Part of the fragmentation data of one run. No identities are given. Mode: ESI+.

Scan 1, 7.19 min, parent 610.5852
59.0630|43, 252.2676|2,
264.2690|9, 282.2800|2,
311.2574|3, 312.2610|5,
313.2634|4, 337.2743|3,
338.2767|6, 339.2823|5,
534.5245|7, 552.5317|1,
562.5576|2, 574.5564|5,
575.4923|20, 592.5638|14,
593.5032|4, 610.5849|100

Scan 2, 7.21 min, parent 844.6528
184.0736|14, 659.5964|79,
786.6005|100

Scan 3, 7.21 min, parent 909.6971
264.2688|7, 614.6183|9,
632.6333|23, 650.6441|4,
794.6861|100, 811.6825|2,
812.6972|34, 874.6427|5,
892.6537|45

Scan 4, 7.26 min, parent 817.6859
184.0737|37, 264.2691|7,
265.2712|4, 574.5500|14,
592.5617|13, 601.5707|7,
602.5707|8, 620.5918|22,
632.5658|6, 638.6042|10,
702.5432|4, 754.6190|33,
759.5757|13, 759.6311|100,
772.6242|14, 782.6396|72,
799.6514|4, 800.6560|40

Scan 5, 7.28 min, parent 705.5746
312.2603|6, 313.2690|10,
314.2761|14, 315.2801|12,
316.2821|6, 339.2881|19,
340.2929|45, 341.2953|42,
342.2977|20, 364.2607|7,
365.2636|18, 366.2659|16,
367.2737|6, 392.2829|5,
393.2873|7, 562.5258|7,
563.5279|11, 564.5365|100

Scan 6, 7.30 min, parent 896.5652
195.0345|27, 313.2717|6,
339.2878|18, 364.2573|8,
478.3213|5, 561.5176|11,
635.6612|7, 636.6520|13,
652.6521|18, 653.6547|4,
654.6633|19, 702.5414|66,
711.6281|25, 728.5388|4,
774.6004|7, 816.7173|21,
838.6216|23, 896.5751|100

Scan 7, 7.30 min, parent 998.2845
221.0868|1, 223.0634|1,
266.9991|2, 281.0490|6,
297.0804|2, 341.0197|6,
355.0676|20, 371.1010|19,
415.0365|1, 429.0878|17,
445.1200|11, 503.1042|7,
519.1375|2, 577.1213|1,
593.1478|1, 651.1624|1,
963.2584|12, 998.2858|100

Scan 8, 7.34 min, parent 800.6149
184.0735|11, 264.2643|2,
265.2713|2, 337.2754|2,
339.2902|9, 341.3084|3,
590.5765|2, 600.5672|3,
601.5714|3, 602.5784|10,
603.5353|14, 619.5809|4,
620.5886|12, 621.5462|5,
638.6049|3, 740.4885|8,
782.6400|48, 800.6183|100

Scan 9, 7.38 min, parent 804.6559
184.0743|15, 746.6051|100,
804.6493|23

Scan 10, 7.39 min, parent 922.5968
116.9679|2, 195.0368|23,
339.2894|20, 390.2775|13,
462.2979|3, 587.5389|12,
728.5576|78, 737.6403|2,
864.6357|2, 922.5860|100

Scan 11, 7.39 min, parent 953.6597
184.0739|16, 759.6362|100,
953.6620|21

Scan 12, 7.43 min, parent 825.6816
264.2692|7, 265.2728|4,
615.5895|4, 626.5859|6,
627.5892|31, 629.6057|3,
644.5964|5, 645.5997|35,
663.6121|4, 807.6516|100

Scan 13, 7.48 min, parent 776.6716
184.0739|14, 185.0763|3,
267.2822|2, 385.2714|8,
392.2927|4, 578.5793|5,
591.5477|4, 594.5793|10,
595.5856|22, 596.5863|71,
612.5912|13, 613.5954|32,
614.5969|100, 733.5152|2,
758.6403|4

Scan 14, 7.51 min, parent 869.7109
184.0729|17, 207.9985|7,
662.6176|4, 684.5964|6,
811.6653|100, 869.7211|18

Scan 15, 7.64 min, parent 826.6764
184.0717|3, 262.2526|5,
263.2559|3, 264.2687|5,
265.2718|2, 611.5954|10,
628.6021|11, 629.6021|29,
646.6093|57, 647.6125|4,
664.6191|87, 766.5010|9,
767.4982|10, 790.6470|2,
791.6544|100, 808.6624|12,
809.6660|72, 826.6671|77

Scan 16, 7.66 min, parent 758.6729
184.0735|8, 284.2941|6,
302.3061|2, 312.3253|3,
560.5742|3, 578.5848|61,
596.5953|100, 740.6320|2

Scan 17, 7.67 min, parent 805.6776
184.0738|26, 185.0761|1,
392.2955|2, 413.3075|2,
414.3141|2, 606.5544|1,
608.5960|9, 624.6192|1,
626.6072|18, 643.6257|2,
664.5724|2, 746.6011|2,
747.6084|13, 788.6587|17,
789.5969|1, 799.6921|1,
803.0684|1, 805.6711|100

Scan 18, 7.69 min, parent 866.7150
59.0632|2, 184.0733|3,
185.0784|1, 207.9989|1,
262.0513|10, 262.2557|1,
610.5946|1, 628.6025|7,
646.6096|1, 661.6091|4,
681.5745|1, 784.5865|1,
788.6207|2, 790.6553|14,
808.5732|1, 808.6611|4,
863.9029|1, 866.7114|100

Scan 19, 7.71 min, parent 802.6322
264.2691|9, 265.2725|9,
266.2762|3, 339.2898|4,
341.3050|4, 591.5914|2,
592.5924|5, 602.5861|5,
603.5886|10, 604.5930|30,
605.5499|10, 606.6082|4,
620.5978|5, 621.5995|11,
622.6049|44, 623.5598|3,
640.6202|27, 784.6544|100

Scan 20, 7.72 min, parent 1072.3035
221.0842|1, 223.0656|1,
267.0007|1, 281.0510|4,
297.0847|1, 341.0181|5,
355.0702|18, 371.1010|17,
415.0358|1, 429.0877|12,
445.1187|13, 503.1057|5,
519.1395|2, 577.1217|1,
799.1734|1, 815.2186|1,
1037.2670|11, 1072.3041|100

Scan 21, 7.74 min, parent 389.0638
116.9688|32, 134.9801|4,
195.0366|100, 371.0551|17,
389.0695|5

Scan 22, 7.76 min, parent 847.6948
184.0739|10, 661.6149|9,
662.6149|100, 788.6154|7,
789.6196|85, 812.6790|2,
830.6937|4

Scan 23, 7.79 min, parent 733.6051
184.0744|9, 294.3164|6,
307.3017|7, 308.3024|7,
309.3057|5, 339.2899|58,
340.2929|100, 341.2968|92,
342.2998|43, 392.2944|26,
393.2954|47, 394.2990|47,
395.3008|25, 464.3052|7,
590.5554|15, 591.5620|10,
592.5623|55, 715.5652|6

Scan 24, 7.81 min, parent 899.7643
264.2693|8, 480.3364|2,
481.3368|2, 590.5847|6,
602.5808|30, 604.6034|2,
620.5938|39, 638.6022|2,
714.6448|5, 782.6486|100,
800.6581|23, 839.6172|3,
841.6501|6, 899.7582|75

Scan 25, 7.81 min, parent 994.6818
116.9679|2, 195.0365|41,
264.2674|1, 602.5847|5,
620.5931|6, 782.6473|22,
800.6674|8, 991.5236|1,
994.6824|100

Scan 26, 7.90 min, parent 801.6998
184.0743|4, 252.2696|2,
264.2698|15, 265.2731|9,
591.5897|8, 602.5854|7,
603.5895|38, 604.6017|8,
605.6033|5, 620.5958|8,
621.5997|45, 639.6083|5,
766.6537|17, 783.6502|100,
784.6628|11

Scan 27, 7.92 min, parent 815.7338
125.0005|4, 184.0737|100,
185.0766|44, 186.0782|17,
797.6753|15, 813.0693|7

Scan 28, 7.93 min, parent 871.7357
184.0738|18, 766.6557|4,
784.6614|2, 795.6754|4,
813.6815|100, 871.7365|35

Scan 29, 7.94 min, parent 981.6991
184.0734|15, 787.6645|100,
981.6898|21

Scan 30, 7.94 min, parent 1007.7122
184.0739|12, 813.6809|100,
1007.7076|19

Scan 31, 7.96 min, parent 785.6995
252.2685|3, 264.2686|21,
265.2721|16, 282.2792|4,
283.2829|2, 575.5934|4,
586.5908|4, 587.5938|23,
589.6096|5, 604.6013|14,
605.6035|64, 623.6154|10,
767.6540|100

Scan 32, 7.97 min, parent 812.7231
264.2689|14, 265.2725|14,
266.2761|5, 602.6135|2,
612.6050|3, 613.6102|5,
614.6135|16, 616.6284|3,
630.6161|7, 631.6207|16,
632.6227|47, 649.6273|2,
650.6337|7, 792.6669|3,
793.6736|2, 794.6729|100

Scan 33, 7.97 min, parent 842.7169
59.0630|4, 184.0728|1,
264.2689|5, 282.2810|1,
586.5884|3, 604.6024|12,
622.6146|2, 766.6525|29,
784.6664|9, 824.6852|1,
840.0272|1, 842.7159|100

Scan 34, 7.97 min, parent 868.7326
59.0631|6, 264.2691|5,
612.6071|5, 630.6175|20,
648.6274|3, 792.6690|47,
810.6797|13, 865.9427|2,
868.7294|100

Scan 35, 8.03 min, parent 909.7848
262.2517|2, 264.2696|8,
491.3626|3, 612.6066|10,
630.6180|36, 648.6277|6,
792.6696|100, 810.6806|56,
909.7861|54

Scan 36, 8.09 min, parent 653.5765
59.0639|23, 264.2686|10,
265.2693|8, 353.2699|10,
354.2697|13, 355.2849|25,
356.2876|28, 379.2834|21,
380.2875|28, 381.3008|70,
382.3033|89, 407.3139|14,
408.3183|24, 547.4760|11,
548.4742|100, 576.5059|34,
617.6028|16, 635.6165|51

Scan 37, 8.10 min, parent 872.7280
59.0635|2, 184.0742|14,
185.0766|1, 634.6173|2,
652.6477|2, 687.6263|65,
693.6588|2, 796.6652|5,
812.6698|2, 813.6816|4,
814.6835|63, 855.7025|2,
872.7202|100

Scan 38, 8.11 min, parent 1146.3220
221.0852|1, 267.0023|1,
281.0521|4, 295.1062|1,
297.0814|1, 341.0174|3,
355.0690|15, 371.1012|13,
415.0408|1, 429.0886|12,
445.1207|10, 503.1049|4,
519.1404|2, 651.1371|1,
889.2288|1, 1095.2296|1,
1111.2838|12, 1146.3201|100

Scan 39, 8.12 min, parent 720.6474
100.1137|20, 184.0719|11,
321.2155|3, 577.5084|2,
579.5316|23, 605.5455|100,
660.4998|5, 720.6483|67

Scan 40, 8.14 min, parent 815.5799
125.0005|5, 184.0739|100,
185.0766|10, 186.0778|3,
195.0364|5, 264.2687|8,
265.2715|4, 605.6028|4,
616.5985|3, 617.6046|21,
618.6169|7, 634.6150|5,
635.6158|25, 653.6385|7,
780.6677|17, 797.6671|69,
798.6783|11, 813.0767|10

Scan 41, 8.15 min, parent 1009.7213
184.0731|13, 814.6809|3,
815.6936|100, 1009.7220|23

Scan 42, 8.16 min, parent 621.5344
251.2525|3, 262.2555|26,
263.2562|27, 264.2718|5,
265.2480|3, 265.2722|7,
266.2761|5, 283.2806|5,
337.2711|17, 338.2737|3,
339.2877|35, 340.2898|20,
341.3057|14, 585.5673|10,
586.5312|5, 603.5314|35,
603.5863|100, 604.5317|9

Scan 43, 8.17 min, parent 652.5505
149.1332|1, 263.2361|3,
264.2658|1, 353.2646|3,
355.2827|22, 379.2845|18,
381.2991|17, 407.3131|16,
409.3253|2, 547.4669|24,
575.5009|10, 604.5922|1,
616.6104|3, 634.6187|8,
635.5229|1, 650.4372|2,
650.4774|1, 652.5435|100

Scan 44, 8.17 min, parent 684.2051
147.0652|2, 207.0315|3,
221.0837|4, 223.0601|1,
266.9967|2, 281.0515|3,
295.1036|2, 341.0158|17,
355.0691|11, 359.0270|2,
400.9887|2, 429.0880|26,
429.1322|1, 474.9978|1,
489.0412|1, 489.0587|2,
667.5483|1, 684.1992|100

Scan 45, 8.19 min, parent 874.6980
184.0737|6, 689.6392|100,
816.6444|52

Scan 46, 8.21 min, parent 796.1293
184.0710|42, 252.2739|61,
264.2663|100, 278.2944|51,
497.4065|51, 616.5967|19,
737.5311|63

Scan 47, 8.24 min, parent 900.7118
184.0737|10, 715.6548|11,
842.6606|100, 900.7130|27

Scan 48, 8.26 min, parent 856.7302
59.0632|2, 195.0358|2,
264.2693|4, 265.2729|2,
600.6063|2, 618.6191|7,
656.6317|2, 657.6371|3,
658.6395|11, 659.5986|4,
674.6375|2, 675.6472|3,
676.6503|12, 694.6594|2,
780.6683|16, 798.6826|5,
838.7010|48, 856.7297|100

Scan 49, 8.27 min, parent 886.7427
59.0637|8, 264.2689|2,
618.6154|1, 630.6182|7,
632.6318|1, 648.6283|11,
666.6371|1, 810.6798|26,
828.6876|4, 883.8951|3,
886.7396|100

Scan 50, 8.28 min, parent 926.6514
184.0737|2, 377.3074|1,
448.3449|15, 466.3542|1,
500.2845|1, 508.3656|33,
568.3851|2, 628.4052|2,
732.5590|1, 866.6359|19,
868.6718|29, 926.6588|100

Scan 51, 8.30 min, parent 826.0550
184.0752|5, 252.2683|5,
262.2509|13, 263.2547|9,
264.2674|20, 384.3837|4,
618.6129|6, 627.6149|4,
627.6288|7, 630.6138|37,
632.6189|6, 644.6257|8,
645.6349|49, 648.6213|9,
766.5890|5, 807.6880|100,
808.6792|5, 810.6810|8

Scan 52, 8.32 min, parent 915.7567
264.2672|6, 618.6180|4,
630.6158|23, 632.6384|4,
648.6254|34, 666.6398|4,
810.6814|100, 816.6501|7,
828.6929|26, 856.6046|2,
915.7568|54

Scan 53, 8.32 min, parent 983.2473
184.0744|11, 281.0493|3,
341.0201|5, 342.0172|2,
355.0683|12, 356.0721|6,
371.1025|10, 372.1044|8,
429.0844|5, 430.0851|5,
445.1208|8, 446.1185|4,
503.0998|3, 519.1404|2,
788.6118|12, 789.6133|12,
789.6723|40, 983.2487|100

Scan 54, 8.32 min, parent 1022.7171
116.9680|3, 195.0367|42,
264.2686|1, 630.6205|5,
648.6271|9, 810.6833|25,
828.6924|9, 1022.7196|100

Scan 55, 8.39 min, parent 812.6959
252.2684|6, 264.2679|19,
282.2788|7, 368.3882|5,
444.3310|2, 602.6198|10,
614.6177|34, 616.6348|11,
632.6274|72, 650.6393|14,
792.1403|4, 794.6791|100,
795.8699|5, 796.2892|4,
796.5300|7, 796.7493|6,
796.9604|5, 812.6894|15

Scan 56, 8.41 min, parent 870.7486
59.0637|10, 184.0734|2,
264.2691|10, 614.6216|10,
632.6319|39, 650.6418|7,
794.6828|81, 812.6949|24,
867.9526|4, 870.7425|100

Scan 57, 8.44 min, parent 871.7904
59.0636|12, 264.2688|8,
265.2723|4, 614.6212|2,
615.6237|11, 632.6307|8,
633.6364|39, 651.6443|6,
794.6838|8, 795.6870|100,
812.6962|2, 813.6970|30,
836.6938|3, 854.7026|2,
868.9598|4

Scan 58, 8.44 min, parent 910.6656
432.3512|4, 492.3716|40,
504.3722|1, 552.3956|4,
612.4099|3, 689.6385|5,
850.6415|16, 852.6663|1,
910.6616|100

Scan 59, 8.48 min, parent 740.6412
439.3402|9, 453.3536|3,
467.3716|77, 495.4008|3,
551.5024|40, 680.5274|3,
705.6246|2, 740.6343|100

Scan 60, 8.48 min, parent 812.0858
252.2691|2, 264.2697|28,
282.2803|3, 602.6226|2,
614.6218|17, 616.6378|3,
632.6321|49, 650.6400|6,
794.6852|100

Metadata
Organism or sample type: Mus musculus
Sample: material: sciatic nerve; strain: BKS (C57BLKS/J); method: QTOF positive mode; treatment: control diet; time: 36 weeks of age; genotype: wild type
Title: Metabolomics Workbench ST000780 - GNPS - High fat diet and sciatic nerves functions
